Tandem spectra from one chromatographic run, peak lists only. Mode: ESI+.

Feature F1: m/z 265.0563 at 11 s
Mass;Height
61.0401;5.6
84.0445;2.9
84.9598;15.4
98.9865;5.8
101.9861;3.5
102.9701;4.8
116.9970;7.0
119.9966;2.6
130.0499;10.8
135.0078;6.8
144.9920;33.1
163.0027;100.0
177.0292;2.3
177.9670;6.7
181.0132;11.7
195.9777;2.6
205.0244;13.8
210.0045;3.4

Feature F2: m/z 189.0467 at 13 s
Mass;Height
101.0194;5.4
118.0460;7.7
119.0301;38.6
120.0309;2.1
129.0143;8.5
136.0566;2.8
137.0406;20.4
147.0249;100.0
148.0259;5.8
161.0518;21.5
165.0355;24.4
179.0623;10.2

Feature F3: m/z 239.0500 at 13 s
Mass;Height
70.0654;2.4
118.0461;6.1
119.0300;3.5
136.0567;2.3
136.9962;15.4
143.0412;8.3
155.0068;16.9
161.0520;100.0
162.0529;6.3
177.9671;3.2
179.0181;37.6
179.0624;51.5
180.0191;2.3
180.0636;3.3
197.0285;45.4
198.0293;3.3

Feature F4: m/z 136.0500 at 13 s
Mass;Height
56.9652;10.6
61.0400;12.8
81.0336;2.5
84.9597;20.9
91.0542;10.5
98.9865;5.0
100.0243;4.4
101.0194;7.6
102.9702;5.1
114.0662;4.4
116.9971;8.9
118.0350;3.4
118.0461;5.8
119.0301;100.0
120.0310;2.3
120.9809;2.5
128.0191;7.1
136.0487;2.9

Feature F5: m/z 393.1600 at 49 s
Mass;Height
114.0661;13.4
121.0285;2.1
144.0805;2.4
146.0599;20.3
149.0231;2.2
159.0915;2.5
165.0907;2.2
188.0704;100.0
189.0735;4.9
189.0874;2.2
205.0969;25.1

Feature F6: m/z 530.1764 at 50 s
Mass;Height
132.0441;2.1
144.0806;3.3
146.0599;20.7
159.0916;2.9
188.0704;100.0
189.0737;4.8
205.0970;24.9

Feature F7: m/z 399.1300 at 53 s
Mass;Height
84.0444;3.6
100.0755;36.1
111.0804;2.6
114.0661;38.6
126.0549;2.7
130.0495;4.2
146.0599;5.9
156.1022;3.2
169.1334;21.5
188.0704;26.3
205.0973;5.8
211.0575;100.0
212.0604;4.7
223.0935;3.5
285.1438;3.6
295.0957;8.8
313.1073;3.4
339.0886;5.2

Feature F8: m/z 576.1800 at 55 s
Mass;Height
121.0283;73.4
144.0807;2.4
146.0598;24.7
159.0915;2.6
188.0704;100.0
189.0736;5.8
196.0601;70.1
205.0969;29.7
372.0928;4.2

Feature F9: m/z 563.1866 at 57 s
Mass;Height
121.0286;2.9
146.0600;16.9
147.0439;5.0
188.0704;100.0
189.0742;6.5
205.0970;26.2

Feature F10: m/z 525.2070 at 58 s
Mass;Height
136.0617;2.0
146.0598;16.1
159.0915;2.9
188.0704;100.0
189.0735;4.8
205.0970;29.7

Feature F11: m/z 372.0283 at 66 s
Mass;Height
98.9867;4.5
114.0661;18.0
121.0285;16.6
162.0551;7.4
180.0655;23.3
195.1124;16.0
196.0964;12.6
198.0565;14.1
206.0119;25.3
223.0384;4.6
224.0230;100.0
230.0233;17.6
242.0324;20.3
248.0343;41.8
266.0446;44.4
287.9840;8.6
311.9956;9.0
330.0060;42.8

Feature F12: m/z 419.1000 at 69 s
Mass;Height
61.0400;100.0
98.9752;7.6
116.9859;5.3
119.0854;13.6
137.0597;4.4
148.9757;8.9
165.0911;4.7
183.0649;6.0
190.9855;6.9
201.0435;10.3
209.0810;6.6
219.0530;4.6
243.0524;7.8
257.0328;19.5
275.0428;7.5
299.0425;24.5
317.0554;6.3
359.0653;5.3

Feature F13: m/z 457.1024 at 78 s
Mass;Height
56.9650;2.6
192.0329;30.3
210.0436;100.0
211.0470;3.3
218.0122;3.2
228.0542;19.2
236.0228;54.3
254.0331;94.6
255.0366;4.2
272.0431;5.3
278.0439;3.3
327.1010;21.7
328.1042;2.4
345.1107;4.0
353.0809;6.3
397.0705;48.8
398.0739;5.2
415.0809;21.2

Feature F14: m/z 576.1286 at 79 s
Mass;Height
192.0329;31.4
210.0436;100.0
211.0470;4.1
218.0113;2.8
228.0542;19.4
236.0227;60.4
254.0332;98.0
255.0370;4.0
272.0438;5.4
327.1011;31.6
345.1119;6.3
353.0805;7.8
358.0591;2.7
371.0911;2.8
397.0705;78.5
398.0738;6.6
415.0810;32.0
416.0836;2.7

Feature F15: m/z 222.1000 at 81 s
Mass;Height
61.0400;8.5
89.9638;3.7
95.0490;3.7
99.0438;5.0
103.0390;4.1
105.0334;100.0
106.0369;12.5
119.0491;3.9
132.9695;6.3
147.0439;36.7
149.9958;6.8
163.0024;3.6
165.0645;74.9
166.0725;12.8
180.0651;8.5
181.0712;3.5
194.0924;18.0
222.0997;20.7

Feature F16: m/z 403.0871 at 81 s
Mass;Height
61.0400;2.8
85.0285;2.7
86.0963;2.7
105.0333;24.0
114.0661;5.2
133.0647;3.6
134.0595;3.7
141.0182;2.6
162.0549;3.1
167.0701;3.2
175.0746;2.2
193.0857;4.1
224.0293;100.0
225.0337;4.2
227.1403;15.5
295.1013;3.1
344.0703;2.3
383.0818;3.9

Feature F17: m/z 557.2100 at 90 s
Mass;Height
123.0532;3.7
217.0382;2.7
270.0722;12.4
274.0388;23.0
287.0993;100.0
288.1029;7.9
293.0992;3.0

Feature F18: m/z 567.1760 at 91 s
Mass;Height
97.9914;4.1
116.0018;6.1
134.0124;6.7
142.0172;7.4
160.0279;15.2
192.0330;10.7
206.0490;11.3
210.0438;4.1
218.0487;3.4
224.0598;3.4
259.0748;100.0
260.0547;5.8
260.0785;3.3
277.0852;69.3
303.0681;10.2
321.0740;4.3
344.1279;16.5
567.1770;5.6

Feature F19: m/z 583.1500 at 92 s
Mass;Height
130.0501;8.8
157.9896;10.4
175.0158;12.2
208.0054;13.9
230.0267;5.5
232.0423;17.8
234.0210;100.0
235.0234;6.5
273.0316;15.6
274.0396;43.8
275.0464;65.7
293.0577;72.6
294.0594;6.2
307.0370;53.8
319.0368;34.2
360.0995;8.5
361.0841;9.1
411.0987;5.9

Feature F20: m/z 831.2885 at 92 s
Mass;Height
97.9912;3.1
116.0016;4.1
134.0123;3.5
142.0173;5.2
160.0279;11.1
192.0322;7.6
206.0487;7.1
210.0442;3.1
259.0748;100.0
260.0539;4.8
260.0789;4.3
277.0853;73.7
278.0886;4.3
344.1280;16.9
395.1277;3.7
479.1964;5.3
523.1843;4.7
567.1755;19.9

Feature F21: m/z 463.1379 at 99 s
Mass;Height
97.9913;8.2
116.0021;15.8
130.0499;12.5
134.0124;10.4
188.0382;3.1
191.1063;3.1
206.0486;23.1
217.0379;5.8
218.0489;8.6
224.0594;8.0
259.0750;100.0
260.0557;12.6
260.0819;3.7
277.0851;59.1
278.0907;3.1
321.0748;13.0
419.1463;10.9
463.1390;12.5

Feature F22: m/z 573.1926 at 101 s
Mass;Height
130.0497;11.3
136.0759;2.5
173.0293;3.7
259.0745;2.2
265.0923;17.6
265.1176;3.5
287.1010;16.3
291.0728;3.1
303.0629;2.8
308.1929;6.6
309.0815;100.0
309.1396;11.3
310.0846;3.0
327.0887;2.1
492.0075;2.3
534.8998;2.1

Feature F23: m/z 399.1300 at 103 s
Mass;Height
61.0400;13.5
71.0489;2.3
71.0855;3.7
85.0287;2.8
101.0598;2.3
114.0662;13.5
129.0544;2.3
141.0182;3.3
147.0658;2.2
151.1116;2.8
163.0386;2.7
169.1221;7.6
199.0210;16.2
223.0939;100.0
224.0965;3.8
287.0988;9.5

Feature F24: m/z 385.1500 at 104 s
Mass;Height
59.0497;3.2
61.0399;3.2
73.0650;3.3
114.0662;10.0
129.0912;4.4
130.0946;8.9
146.0601;10.6
174.0564;3.9
192.0650;9.7
193.0496;27.6
193.1446;3.1
208.1697;33.3
209.0806;4.8
209.1145;100.0
209.1748;7.4
210.1151;11.3
244.0979;3.2
385.1469;33.5

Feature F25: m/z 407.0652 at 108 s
Mass;Height
98.9867;8.5
116.9972;6.7
120.0808;5.7
135.0075;6.7
153.0910;11.1
181.0171;21.8
195.1377;15.8
199.0275;46.9
217.0371;6.4
223.0392;9.8
241.0490;23.6
244.9786;21.2
262.9891;71.8
281.0003;11.8
286.9999;25.2
305.0105;100.0
323.0214;39.2
347.0334;9.3

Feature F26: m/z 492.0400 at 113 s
Mass;Height
61.0401;23.0
114.0660;22.1
116.9970;3.9
175.0786;5.3
179.9694;4.4
181.0168;8.0
199.0274;35.0
223.0390;6.7
231.1120;4.4
241.0488;24.8
244.9796;16.5
255.0311;5.2
262.9891;49.9
280.9997;15.6
286.9987;32.4
305.0106;100.0
306.0168;4.4
323.0210;37.0

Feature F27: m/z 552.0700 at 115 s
Mass;Height
61.0401;5.1
70.0654;4.7
86.0964;13.2
128.0320;3.0
142.8820;3.1
181.0174;6.4
198.9307;3.6
199.0275;18.5
223.0389;5.2
241.0489;14.8
244.9783;7.9
262.9900;36.2
280.9984;3.7
286.9998;23.4
305.0104;100.0
323.0214;37.0
347.0334;6.9
461.3670;3.7

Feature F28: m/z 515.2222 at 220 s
Mass;Height
61.0400;7.5
141.0183;3.4
165.0909;100.0
166.0943;4.0
261.1479;13.6
279.1585;20.4
339.1780;3.1

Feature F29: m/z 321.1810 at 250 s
Mass;Height
81.0699;67.1
83.0605;19.5
83.0857;25.4
84.0444;39.3
85.0283;23.3
91.0541;24.7
93.0698;22.4
101.0710;21.6
103.0390;23.1
105.0699;64.3
119.0854;22.0
125.0961;25.8
129.0655;96.4
130.0498;100.0
131.0889;64.7
133.1011;24.2
147.1168;38.5
175.1117;27.1

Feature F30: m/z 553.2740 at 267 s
Mass;Height
61.0400;100.0
95.0853;7.0
109.1010;4.7
114.0663;8.6
189.1273;23.4
233.0085;4.3
240.7558;5.0
253.1941;8.6
257.2290;5.3
257.7775;4.3
271.2049;7.8
299.1975;5.6
317.1826;5.3
317.2491;7.9
377.2322;19.4
387.4251;5.3
504.1276;6.5
553.2789;4.8

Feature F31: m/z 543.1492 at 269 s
Mass;Height
114.0659;2.2
227.0958;3.8
255.1255;3.6
263.0948;9.3
281.1055;100.0
282.1092;6.1
299.1156;47.9
300.1181;3.0
304.1217;2.4
323.1269;18.4
325.0956;12.7
341.1387;5.3
343.1065;19.8
367.1105;15.5
385.1252;8.6
395.1021;2.8
423.0960;4.3

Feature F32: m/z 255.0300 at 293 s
Mass;Height
61.0401;4.5
81.0338;4.5
83.0217;13.2
98.9865;27.1
116.9971;30.2
127.0388;4.6
134.9626;15.8
135.0076;32.1
135.1168;4.8
152.9737;67.9
159.0189;47.4
170.9843;56.2
173.1322;8.3
177.0294;100.0
194.9956;37.8
195.0402;7.8
213.0058;20.4
219.1375;8.3

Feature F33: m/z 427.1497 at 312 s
Mass;Height
97.0282;2.9
114.0661;3.9
133.0649;18.1
139.0387;4.9
227.0953;2.6
255.1259;2.5
263.0949;10.4
281.1051;100.0
282.1071;3.9
299.1155;52.5
323.1276;30.9
325.0960;3.0
337.1468;2.6
341.1364;5.0
343.1057;10.3
347.0772;2.8
367.1177;9.9
385.1281;8.1

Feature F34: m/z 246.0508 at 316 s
Mass;Height
84.9597;21.2
91.0542;2.1
98.9865;8.1
101.9862;3.5
102.9700;6.5
116.9970;8.5
119.9966;2.7
120.9807;2.5
135.0075;9.4
144.9919;28.1
163.0025;100.0
181.0129;10.3
186.0185;3.9
205.0243;6.2

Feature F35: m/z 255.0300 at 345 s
Mass;Height
81.0336;14.0
83.0216;14.3
98.9863;28.2
116.9968;32.0
127.0388;5.1
134.9636;9.6
135.0077;30.0
152.9736;73.3
159.0190;39.0
170.9441;4.7
170.9840;38.9
177.0294;100.0
188.0704;13.9
194.9956;48.2
195.0396;5.2
213.0050;20.4
218.0803;5.0
219.1383;4.4

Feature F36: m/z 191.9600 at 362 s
Mass;Height
90.9032;3.9
107.9295;3.2
108.9136;2.4
117.0698;3.6
128.0189;2.4
128.1068;2.6
132.9249;3.6
132.9693;6.2
141.0249;4.6
145.1009;6.5
146.0598;14.3
150.9355;35.8
150.9799;3.1
151.0497;4.4
168.9461;100.0
169.0195;3.5
186.9568;4.9
191.9618;5.5

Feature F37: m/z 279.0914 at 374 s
Mass;Height
51.0577;5.7
116.0524;7.6
124.0861;10.1
149.0231;33.9
156.0118;8.1
172.8624;7.9
185.0743;7.3
191.0798;7.2
204.0434;12.0
219.0572;14.7
227.8261;6.6
254.0337;7.1
279.0919;100.0

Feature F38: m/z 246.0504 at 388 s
Mass;Height
56.9653;2.9
84.9597;21.9
91.0542;2.6
98.9864;8.5
101.9861;4.6
102.9702;5.7
116.9971;11.0
119.9969;3.8
120.9808;3.2
135.0076;9.8
136.9855;3.3
144.9920;30.7
163.0025;100.0
177.0292;2.3
180.9754;3.7
181.0129;12.7
186.0183;3.6
205.0239;5.4

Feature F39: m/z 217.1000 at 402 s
Mass;Height
72.0810;4.7
74.9312;12.4
81.0336;4.3
89.9633;5.6
98.9865;29.7
112.0757;6.0
116.9972;45.7
134.9632;4.5
135.0075;52.2
135.9263;17.1
149.9952;4.2
151.9404;20.5
152.9737;100.0
153.9366;68.2
170.9841;78.7
171.9470;4.9
175.9892;5.1
176.0705;12.0

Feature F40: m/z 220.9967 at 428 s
Mass;Height
84.0809;4.7
89.9636;5.3
90.0550;8.5
105.0334;100.0
116.9968;4.1
131.9854;5.1
132.9694;10.2
135.0069;4.8
138.9587;4.2
149.9956;9.1
150.9799;4.4
155.9335;7.2
156.9694;17.8
160.9641;5.8
178.9752;4.4
180.0649;10.9
181.0719;8.2
193.0017;4.5

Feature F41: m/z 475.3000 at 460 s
Mass;Height
57.0704;13.0
99.1367;5.0
162.0687;5.2
251.0466;67.0
307.1078;54.8
363.1717;100.0
419.2318;7.8

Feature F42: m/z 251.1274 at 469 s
Mass;Height
70.0652;3.7
75.0531;4.7
80.9478;25.7
135.0635;5.1
142.0514;4.7
147.0797;6.3
149.9390;7.8
167.9493;35.9
170.1827;4.7
209.1168;26.2
211.1076;100.0

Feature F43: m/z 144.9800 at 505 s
Mass;Height
62.9294;17.3
86.0600;3.1
98.0599;4.9
98.0963;10.6
99.0440;2.8
100.0755;2.8
103.9554;8.9
121.9660;100.0
144.9820;6.4

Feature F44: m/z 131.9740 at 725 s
Mass;Height
56.9651;20.7
61.0399;15.6
68.0077;39.7
72.9372;14.5
77.0128;92.9
86.0180;11.2
87.0040;20.1
88.0041;100.0
89.0017;44.5
90.9474;6.4
97.0093;28.3
98.0070;12.0
100.0284;7.8
113.9634;19.0
115.9638;22.8
116.9719;4.1
117.9592;9.4
131.9740;9.5

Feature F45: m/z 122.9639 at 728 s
Mass;Height
56.9652;35.0
61.0400;6.6
62.0433;2.2
70.0127;13.9
79.0179;100.0
88.0231;58.3
97.0284;2.1

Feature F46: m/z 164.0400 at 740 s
Mass;Height
61.0400;10.7
84.9597;55.9
98.9864;6.1
100.0756;8.5
102.9701;12.2
113.9634;6.0
116.9971;16.1
118.9673;7.5
119.9753;7.6
120.9808;7.5
135.0075;23.6
136.9854;6.5
138.9810;6.6
139.0294;8.1
139.9819;10.2
140.9718;9.2
141.0249;100.0
164.0413;38.5

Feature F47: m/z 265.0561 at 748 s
Mass;Height
61.0400;6.6
84.9596;17.1
98.9863;6.1
102.9703;4.7
116.9973;6.6
130.0498;13.3
134.9609;5.2
135.0073;6.3
144.9919;31.2
149.9720;4.6
163.0025;100.0
177.9669;30.6
181.0133;11.2
191.9944;4.4
194.9935;4.5
195.9777;10.7
205.0240;12.9
210.0042;12.8

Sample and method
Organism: Homo sapiens
Mass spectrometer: Q Exactive
Preparation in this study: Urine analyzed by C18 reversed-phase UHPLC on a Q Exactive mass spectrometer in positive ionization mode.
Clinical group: type 1 diabetes
Method: C18 RP-UHPLC positive mode, Q Exactive
Material: urine
Title: SEED Grants - - Urine
Repository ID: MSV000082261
